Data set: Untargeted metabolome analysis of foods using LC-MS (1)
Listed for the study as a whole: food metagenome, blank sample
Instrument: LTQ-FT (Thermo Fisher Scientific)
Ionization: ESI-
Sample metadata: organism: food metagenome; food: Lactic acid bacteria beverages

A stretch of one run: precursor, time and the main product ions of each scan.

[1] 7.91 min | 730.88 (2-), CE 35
ProductMz Rel. Int.
   610.98       495
   631.87       324
   637.90        21
   640.94      1000
   642.92        18
   649.66        19
   653.37        20
   655.84        39
   662.13        57
   670.37        47
   677.11        51
   684.88        34
   685.73       169
   699.26        31
   701.04        32
   706.20        24
   713.69        16
  1282.83        31

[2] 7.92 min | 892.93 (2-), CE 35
ProductMz Rel. Int.
   652.71       106
   673.88       123
   682.86       179
   703.88       118
   712.95       545
   733.90        77
   742.92        58
   749.27        71
   763.78        51
   772.93       147
   793.85        50
   802.80      1000
   803.47       279
   838.89       104
   847.86       101
   848.51        73
   862.98        83
  1408.80        61

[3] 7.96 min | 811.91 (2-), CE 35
ProductMz Rel. Int.
   469.13        48
   640.85        94
   647.09        59
   667.90        93
   674.10        56
   676.92       757
   682.85       138
   691.94       250
   713.04       160
   721.82       239
   751.99       147
   766.86      1000
   772.95        60
   781.90       274
   787.67        54
   792.80        47
  1462.48       128
  1588.73        45

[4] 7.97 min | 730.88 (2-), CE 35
ProductMz Rel. Int.
   590.17        14
   604.95        21
   610.95       580
   623.04        50
   626.14        18
   631.99       458
   640.87      1000
   647.03        21
   662.00        16
   664.26        13
   670.92        32
   676.96        44
   685.80       249
   692.15        35
   695.00        14
   700.80        70
   706.84        14
  1282.76        38

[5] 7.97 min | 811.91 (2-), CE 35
ProductMz Rel. Int.
   640.75        30
   646.93        42
   662.05        92
   667.95        87
   676.86       480
   677.51       103
   682.96        54
   685.99        47
   691.90        72
   713.04       161
   721.70       117
   722.33        35
   730.97        43
   751.93        44
   766.43        52
   767.03      1000
   781.83        53
   782.51        29

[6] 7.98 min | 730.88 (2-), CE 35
ProductMz Rel. Int.
   590.38        30
   602.06        19
   605.20        46
   611.17       706
   623.38        18
   626.05        24
   626.65        14
   632.10       433
   640.85      1000
   641.53       430
   656.02        45
   658.06        17
   677.15        83
   685.75       394
   686.49        34
   697.83        24
   700.79        47
  1282.65        16

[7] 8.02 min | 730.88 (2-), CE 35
ProductMz Rel. Int.
   611.05       582
   623.17        31
   632.00       350
   640.88      1000
   649.64        45
   654.94        10
   655.92        16
   662.27        28
   676.98        73
   684.46        15
   685.85       265
   691.81        18
   700.71       115
   706.94        15
  1282.77        23

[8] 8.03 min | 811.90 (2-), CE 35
ProductMz Rel. Int.
   632.19        48
   646.89        35
   652.83        30
   661.97       158
   668.07        82
   677.03       376
   691.74       116
   694.67        43
   703.95        52
   707.01        45
   712.97        34
   721.84       217
   736.75        50
   751.65        93
   766.77      1000
   781.97       123
  1210.97        48
  1462.67        79

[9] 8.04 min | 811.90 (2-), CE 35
ProductMz Rel. Int.
   640.80        25
   646.97        46
   661.92        40
   667.90       153
   676.93       501
   692.18        38
   703.85        40
   712.83       155
   713.50        61
   721.81       140
   722.44        36
   730.86        27
   752.00        68
   766.90      1000
   772.97        58
   782.09       123
   787.93        41
  1222.76        24

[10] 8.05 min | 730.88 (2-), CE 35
ProductMz Rel. Int.
   605.22        24
   611.03       547
   612.05        10
   623.60        15
   626.09        23
   632.04       330
   641.01      1000
   646.97        23
   655.92        28
   656.52        22
   670.73        18
   676.92        51
   685.87       388
   701.06        45
   706.87        28
  1282.59        11

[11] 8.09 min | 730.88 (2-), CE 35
ProductMz Rel. Int.
   605.04        11
   610.88       371
   611.51       224
   626.03        13
   632.09       334
   641.06      1000
   646.96        28
   656.12        55
   662.40        12
   676.50        12
   677.20        73
   685.94       333
   700.71        72
   701.38        13
   706.71        14
  1282.80        19
  1283.63        16

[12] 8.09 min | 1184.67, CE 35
ProductMz Rel. Int.
   834.41      1000
  1165.79       838

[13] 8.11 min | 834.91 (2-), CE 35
ProductMz Rel. Int.
   702.36       612
   742.12      1000
   746.93       125
   773.61       287
   781.60       658
  1607.02       258

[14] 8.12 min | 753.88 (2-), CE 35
ProductMz Rel. Int.
   490.49        95
   525.42       217
   527.54        80
   607.15       351
   665.79      1000
   735.81       208

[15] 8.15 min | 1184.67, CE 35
ProductMz Rel. Int.
  1076.22      1000

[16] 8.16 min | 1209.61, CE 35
ProductMz Rel. Int.
   372.25        24
   620.18        24
   781.57        20
   865.64        36
   885.57       667
   927.61       127
   951.68        44
   957.67       122
   969.64       343
   999.53        31
  1011.54       278
  1029.62      1000
  1047.50       236
  1089.52       102
  1101.27        44
  1119.54       155
  1149.47        28
  1191.44        25

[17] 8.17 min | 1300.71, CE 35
ProductMz Rel. Int.
  1092.98        23
  1138.78      1000
  1180.85        66
  1209.74        27
  1210.77       830
  1222.60        50
  1240.71       137
  1252.70        54
  1269.42        21
  1283.01       106

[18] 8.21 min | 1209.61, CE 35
ProductMz Rel. Int.
   686.71        20
   812.63        34
   883.64        38
   885.52       258
   927.60       107
   933.57        27
   951.35        90
   957.34       122
   969.54       144
   993.62        24
  1011.55       367
  1029.65      1000
  1043.28        20
  1047.54       343
  1119.68       154
  1149.65        34
  1190.86        23
  1191.59        56

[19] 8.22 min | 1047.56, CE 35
ProductMz Rel. Int.
   620.34        21
   656.55        14
   865.59        11
   867.69        37
   883.76        14
   885.66      1000
   909.88        10
   927.52       139
   939.62        36
   951.93        19
   956.95        26
   957.69       549
   969.57        39
   981.63        37
   987.68        29
  1029.74        31

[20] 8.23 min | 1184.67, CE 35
ProductMz Rel. Int.
  1040.73      1000
  1112.93       912

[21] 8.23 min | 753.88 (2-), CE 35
ProductMz Rel. Int.
   656.30       527
   663.59       438
   665.69      1000
   713.46       588
   717.54       344

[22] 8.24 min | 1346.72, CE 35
ProductMz Rel. Int.
  1310.58      1000

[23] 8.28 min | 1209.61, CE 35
ProductMz Rel. Int.
   823.48        20
   865.47        25
   866.67        29
   885.59       262
   897.57        43
   927.59       126
   951.55        26
   957.86        79
   969.57       197
   993.48        28
  1011.49       328
  1029.57      1000
  1047.62       306
  1089.56        73
  1119.72        99
  1149.59        21
  1164.54        26
  1191.69        35

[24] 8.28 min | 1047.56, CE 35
ProductMz Rel. Int.
   602.40        15
   620.82        45
   739.53        20
   811.31        16
   866.95        29
   885.64      1000
   927.48       181
   939.75        94
   957.01        54
   957.72       650
   969.61        39
   987.68        56
   999.47        34
  1011.76        13
  1029.51        90

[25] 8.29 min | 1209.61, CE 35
ProductMz Rel. Int.
   885.65       310
   886.60       115
   927.51        61
   957.67        74
   969.70       150
   970.48        83
   994.74        27
  1011.68       365
  1012.64       173
  1029.59      1000
  1030.61       458
  1047.52       163
  1048.20        39
  1048.81        89
  1059.50        28
  1089.72        51
  1119.66       135
  1138.74       105

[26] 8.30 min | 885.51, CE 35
ProductMz Rel. Int.
   264.12       149
   430.53       135
   474.19       555
   491.45       827
   576.13       102
   602.30        84
   620.45       958
   695.88       229
   739.49       680
   740.51        70
   770.41        94
   785.77        79
   794.21        74
   795.30       124
   803.34        70
   812.79        76
   840.01       284
   867.60      1000

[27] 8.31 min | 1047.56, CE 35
ProductMz Rel. Int.
   602.32        23
   621.47        44
   812.47        12
   868.72        25
   871.45        38
   885.65       312
   886.72      1000
   927.58        59
   928.72       245
   940.75        51
   958.11       180
   958.76       441
   970.62        37
   982.55        25
   988.68        28
   994.49        28
  1012.58        42
  1030.66        66

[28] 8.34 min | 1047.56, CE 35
ProductMz Rel. Int.
   602.02        12
   739.53        15
   867.38        18
   885.54      1000
   927.79        99
   939.58        43
   943.59        11
   957.55       715
   969.66        37
   987.58        45
   999.64        18
  1011.45        24
  1029.56        69

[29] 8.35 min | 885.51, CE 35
ProductMz Rel. Int.
   264.12        45
   281.25        40
   343.35       113
   403.33        40
   473.36        83
   474.48       312
   491.43      1000
   501.54        80
   576.70       101
   602.38       100
   619.78       138
   620.57       318
   713.99       125
   739.50       460
   795.02        52
   796.97        67
   824.85       151
   867.66       325

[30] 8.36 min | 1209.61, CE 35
ProductMz Rel. Int.
   602.27       100
   885.63       276
   886.76        78
   913.63        59
   927.76       141
   928.63       113
   951.92        80
   952.56        50
   969.70       125
   970.67        59
  1011.57       357
  1012.64       127
  1029.61      1000
  1030.60       372
  1047.64       262
  1048.59       117
  1089.57        50
  1119.63        66

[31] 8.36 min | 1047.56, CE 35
ProductMz Rel. Int.
   474.56        22
   547.50        16
   739.44        16
   757.59        22
   885.48       561
   886.52      1000
   887.12        30
   898.54        14
   927.52        33
   928.69        70
   952.56        13
   957.57       367
   958.61       672
   987.76        26
   988.52        15
   999.06        21
  1011.93        24
  1030.73        66

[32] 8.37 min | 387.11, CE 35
ProductMz Rel. Int.
   324.42        15
   341.12      1000
   368.67        26
   370.23        15
   378.57        13

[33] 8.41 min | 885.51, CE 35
ProductMz Rel. Int.
   264.11        48
   281.37        48
   473.31       178
   474.42       197
   491.45      1000
   576.44        98
   602.44       224
   620.23       664
   695.69        62
   722.38        84
   738.99       159
   739.62       459
   756.53        84
   764.90       230
   781.69       143
   787.80        62
   849.30        66
   867.63       243

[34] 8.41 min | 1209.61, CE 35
ProductMz Rel. Int.
   853.30        25
   868.63        34
   885.50       285
   886.32       101
   927.52       220
   928.51        55
   952.69        76
   957.51       107
   958.73        96
   969.59       139
   970.63       132
  1011.64       229
  1012.71       283
  1029.58      1000
  1030.63       755
  1047.52       386
  1048.79       205
  1119.91       125

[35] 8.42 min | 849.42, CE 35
ProductMz Rel. Int.
   387.30        64
   477.32        71
   485.34       485
   579.44       130
   580.45        48
   597.36       130
   615.70        45
   622.44        89
   649.58        90
   758.56        54
   778.06        65
   795.37        79
   803.52        66
   807.54       994
   814.60       112
   831.71       303
   832.51      1000
   833.65        47

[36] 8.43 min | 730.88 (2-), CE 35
ProductMz Rel. Int.
   598.41        23
   610.99       508
   615.65        25
   626.20        24
   632.06       447
   640.97      1000
   642.00        12
   658.08        31
   660.29        14
   670.70        37
   677.00        24
   684.55        15
   685.84       154
   686.63        12
   688.66        12
   700.92        12
   713.01        19
  1283.02        27

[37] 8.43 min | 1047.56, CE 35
ProductMz Rel. Int.
   739.49        18
   792.00        20
   811.77        18
   868.59        33
   880.75        26
   885.50       391
   886.65      1000
   897.90        19
   927.60        70
   928.71       183
   957.61       120
   958.57       460
   970.20        34
   970.83        25
   982.63        22
   988.64        40
  1029.69        50
  1030.64        88

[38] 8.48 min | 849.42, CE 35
ProductMz Rel. Int.
   251.10        27
   256.09        23
   345.21        16
   467.45        24
   485.41       207
   537.08        37
   597.45        53
   614.29        27
   615.63        65
   622.35        80
   712.48        24
   758.94        42
   767.53        44
   804.86        19
   807.57       481
   813.60        36
   832.44      1000
   833.97        67

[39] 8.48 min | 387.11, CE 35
ProductMz Rel. Int.
   301.39        12
   341.20      1000
   369.30        11
   378.06        12

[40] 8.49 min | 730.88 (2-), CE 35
ProductMz Rel. Int.
   602.74       132
   610.92       916
   615.56        53
   618.01        93
   624.81        42
   631.97       324
   640.95      1000
   643.12        47
   667.94       242
   677.88       125
   684.55        65
   685.92       702
   686.57        43
   707.94        80
   712.61       181
   722.04        83
  1240.65       161
  1300.93        27

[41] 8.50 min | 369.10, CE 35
ProductMz Rel. Int.
   143.02        22
   273.21        25
   280.80        47
   321.07        21
   323.11      1000
   341.33        37
   350.95        49
   359.63        42

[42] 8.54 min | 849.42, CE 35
ProductMz Rel. Int.
   370.20        22
   467.37        36
   485.41       281
   540.64        23
   579.39        92
   597.66        32
   622.52        30
   648.27        31
   712.64        51
   715.43        32
   751.64        30
   803.29        28
   807.54       392
   812.00        74
   813.57        59
   814.55        19
   831.17        43
   832.46      1000

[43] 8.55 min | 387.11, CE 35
ProductMz Rel. Int.
   315.20        11
   341.21      1000
   343.07        18

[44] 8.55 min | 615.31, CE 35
ProductMz Rel. Int.
   207.01        32
   233.33        29
   246.46        32
   251.24       239
   388.37        30
   462.52        65
   469.93        32
   553.22        43
   555.68        31
   566.93        37
   570.56        31
   571.60        84
   573.37       480
   579.51       234
   592.04        54
   597.52       437
   598.41      1000
   599.43        55

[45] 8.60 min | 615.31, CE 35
ProductMz Rel. Int.
   215.05        38
   233.12        26
   251.17       155
   493.76        62
   499.31        47
   509.96        43
   526.85        45
   555.42        43
   569.38        43
   573.39       408
   574.50        34
   579.36       217
   580.41        37
   581.75        33
   596.49        34
   597.41       253
   598.47      1000
   599.46       148

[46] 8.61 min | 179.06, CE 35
ProductMz Rel. Int.
    86.98        45
    88.88        55
    92.86        22
   100.89        51
   109.17        14
   112.85        93
   119.06        20
   122.27        28
   130.99       121
   134.97      1000
   135.90       113
   143.07       328
   148.92        93
   150.78       103
   158.78        39
   161.10       325
   164.11        10

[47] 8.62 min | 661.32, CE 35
ProductMz Rel. Int.
   202.91       128
   262.97       128
   308.68       101
   353.06       719
   353.90        62
   474.94       166
   570.76       107
   587.05        77
   614.46       144
   617.54        44
   652.10      1000

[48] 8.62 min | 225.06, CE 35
ProductMz Rel. Int.
    81.09        24
   163.23        19
   167.18        17
   179.00      1000
   180.99       132
   182.95        16
   197.12        20
   204.97       220
   207.07       582
   209.95        23
   213.07        31

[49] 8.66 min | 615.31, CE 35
ProductMz Rel. Int.
   233.09        14
   246.94        21
   251.23       195
   275.26        15
   363.47        15
   381.27        15
   388.33        72
   553.60        17
   555.27        29
   560.05        14
   571.61        14
   573.49       529
   574.45        22
   579.40       118
   584.03        16
   597.65       266
   598.44      1000
   599.37        65

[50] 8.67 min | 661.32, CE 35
ProductMz Rel. Int.
   218.83       337
   262.82       289
   352.97      1000
   499.45       159
   525.71       655
   571.24       437
   572.78       224
   573.46       319
   598.52        93
   614.72       133
   617.47        78
   626.51        69
   638.33       211
   646.35       120

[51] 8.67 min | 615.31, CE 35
ProductMz Rel. Int.
   214.98        19
   251.11        89
   273.28        20
   345.13        22
   380.16        25
   387.67        32
   388.29        58
   496.35        52
   500.80        20
   572.83       135
   573.54       375
   574.39       100
   579.29        84
   580.46        57
   597.33       151
   598.34      1000
   599.44       424
   600.49        20

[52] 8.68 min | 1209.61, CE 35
ProductMz Rel. Int.
   373.40        66
   541.53        23
   853.63        57
   885.71       438
   909.84        39
   927.65        72
   951.79        42
   957.68        93
   969.59        98
  1011.62       460
  1029.75      1000
  1047.08        68
  1047.69       101
  1089.82       102
  1119.32       165
  1137.06       133
  1143.57        31

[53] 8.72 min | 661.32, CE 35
ProductMz Rel. Int.
   262.90       244
   352.94      1000
   544.34        42
   571.25       399
   573.53       296
   615.70       262
   617.63       176
   624.89        55
   638.26        50
   643.43       216

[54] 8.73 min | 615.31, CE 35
ProductMz Rel. Int.
   233.10        28
   251.15       271
   344.39        30
   346.30        26
   363.49        24
   381.26        41
   388.21        36
   555.33        74
   571.46        40
   573.35       332
   574.32       144
   579.49       137
   580.47        78
   593.41        31
   597.49       206
   598.47      1000
   599.40       320
   600.30        32

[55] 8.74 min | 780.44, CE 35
ProductMz Rel. Int.
   273.06        10
   376.50        29
   394.44       103
   461.41        14
   505.75        49
   523.68        30
   633.58        38
   651.54      1000
   652.73        11
   660.00        15
   690.00        41
   699.82        17
   734.04        31
   735.31        15
   736.53        39

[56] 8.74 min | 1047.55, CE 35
ProductMz Rel. Int.
   739.82        34
   885.47      1000
   886.12        43
   927.69       220
   939.75        21
   957.55       842
   987.35       102
  1003.89        16
  1011.70        76
  1029.40       142

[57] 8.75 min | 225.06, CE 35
ProductMz Rel. Int.
   137.21        22
   153.01        13
   161.09        19
   163.14        26
   164.97        28
   179.08      1000
   180.98        10
   182.87        56
   195.00        32
   205.11       101
   207.05       520
   207.74        14
   224.92        16

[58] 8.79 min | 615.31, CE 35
ProductMz Rel. Int.
   233.24        24
   251.16       155
   345.22        26
   346.31        29
   364.23        27
   381.31        30
   388.27        50
   414.22        23
   525.94        54
   571.00        43
   573.47       439
   574.45       116
   579.36       213
   580.38        42
   581.77        31
   597.58       233
   598.44      1000
   599.50       312

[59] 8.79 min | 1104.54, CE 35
ProductMz Rel. Int.
   386.19        91
   394.51       121
   651.46       335
   693.73        75
   735.71       275
   777.65       474
   780.48       780
   795.43       355
   822.49      1000
   864.54       448
   906.66       272
   924.10       684
   924.77       810
   975.53       715
   984.43       130
  1018.47        65
  1045.01        73
  1086.49       254

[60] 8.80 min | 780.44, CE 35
ProductMz Rel. Int.
   376.08        12
   394.33        57
   515.32        11
   609.33        19
   633.62       146
   651.55      1000
   654.59        18
   660.07        28
   662.50        51
   735.14        18
   736.53        33
   757.77        12
   761.80        24

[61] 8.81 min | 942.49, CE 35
ProductMz Rel. Int.
   376.42        35
   489.42        50
   651.83       115
   717.46        51
   723.56        81
   762.73        29
   780.02       123
   780.68      1000
   813.46        65
   822.49       339
   852.64       221
   864.59        32
   882.68        39
   887.30        80
   890.08        40
   894.40        41
   925.06       100
   929.83        55

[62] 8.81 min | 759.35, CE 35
ProductMz Rel. Int.
   388.39       161
   389.56       110
   445.66       156
   463.37       172
   471.21       200
   507.55       265
   573.60       136
   597.53       232
   599.70       250
   634.23       146
   644.22       123
   668.63       437
   669.44       347
   671.54       128
   720.41       119
   723.16       130
   735.36       187
   741.62      1000

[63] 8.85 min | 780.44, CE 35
ProductMz Rel. Int.
   231.31        16
   394.21        97
   633.48        88
   651.51      1000
   652.62        40
   699.52        32
   724.62        15
   733.80        17
   736.58        10
   762.27        14
   763.61        17

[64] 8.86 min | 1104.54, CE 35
ProductMz Rel. Int.
   651.47       136
   693.59        97
   717.49       108
   735.42        60
   741.32        38
   777.54       103
   780.62       681
   795.38       236
   822.52       113
   852.47        52
   864.46        96
   906.59       293
   923.91       132
   924.58      1000
   942.57       213
   975.63        84
   984.69        96
  1014.45        65

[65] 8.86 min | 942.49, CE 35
ProductMz Rel. Int.
   394.38        30
   633.24        29
   651.55       330
   693.45        53
   717.68        15
   723.53       128
   780.59      1000
   795.57        14
   796.70        29
   813.44        49
   814.24        20
   822.54       278
   851.63        19
   852.48       367
   888.48        12
   896.58        26
   913.15        21
   924.09       111

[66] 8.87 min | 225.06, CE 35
ProductMz Rel. Int.
   122.97        19
   136.96        23
   143.09        24
   165.49        20
   178.99      1000
   180.80        33
   183.21        23
   205.15       150
   207.08       230
   208.14        33

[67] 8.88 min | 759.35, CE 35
ProductMz Rel. Int.
   320.24       154
   388.31       137
   417.16       259
   435.30       125
   507.02       135
   524.63       157
   590.46       136
   597.47       423
   615.45       364
   628.67       198
   639.03       234
   642.42       131
   668.47       707
   669.42       278
   728.50       170
   729.19       170
   741.44      1000
   742.38       230

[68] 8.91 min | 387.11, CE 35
ProductMz Rel. Int.
   204.31        31
   313.98        20
   327.07        98
   341.22      1000
   369.28        40

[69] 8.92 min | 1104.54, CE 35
ProductMz Rel. Int.
   394.46        89
   603.73        71
   651.60       215
   717.45        81
   777.72       330
   780.49       856
   792.68       117
   795.10       230
   795.71       423
   822.68       290
   852.70       168
   861.41        84
   906.33       190
   924.64      1000
   942.50       228
   975.50       578
  1086.48       118
  1087.68        79

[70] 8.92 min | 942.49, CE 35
ProductMz Rel. Int.
   600.30        17
   651.54       203
   693.47        21
   705.55        11
   717.56        21
   723.61        25
   780.59      1000
   813.52        73
   822.60       185
   852.44       189
   853.05        21
   855.14        10
   894.81        14
   924.62        32

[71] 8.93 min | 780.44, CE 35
ProductMz Rel. Int.
   394.36       168
   395.34        37
   505.28        18
   506.42        18
   609.82        28
   633.44       145
   634.71        61
   651.51      1000
   652.64       456
   699.88        36
   703.15        13
   736.31        37

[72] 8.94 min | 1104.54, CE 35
ProductMz Rel. Int.
   778.55        87
   780.56       455
   781.52       218
   795.61       105
   796.63       293
   822.55       197
   823.45       253
   864.61        78
   906.46       138
   907.57       203
   924.53      1000
   925.60       589
   942.53       229
   943.58       120
   975.65       287
   976.74       223
  1015.13        57
  1087.92        64

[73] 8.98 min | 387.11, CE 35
ProductMz Rel. Int.
   114.93        22
   341.12      1000

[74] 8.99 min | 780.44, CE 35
ProductMz Rel. Int.
   394.41       126
   395.46        26
   402.61        14
   523.48        19
   616.00        14
   619.82        25
   633.47        49
   634.50        62
   651.51      1000
   652.61       380
   661.55        21
   693.62        19
   727.64        19
   737.64        21
   762.66        17
   763.58        21
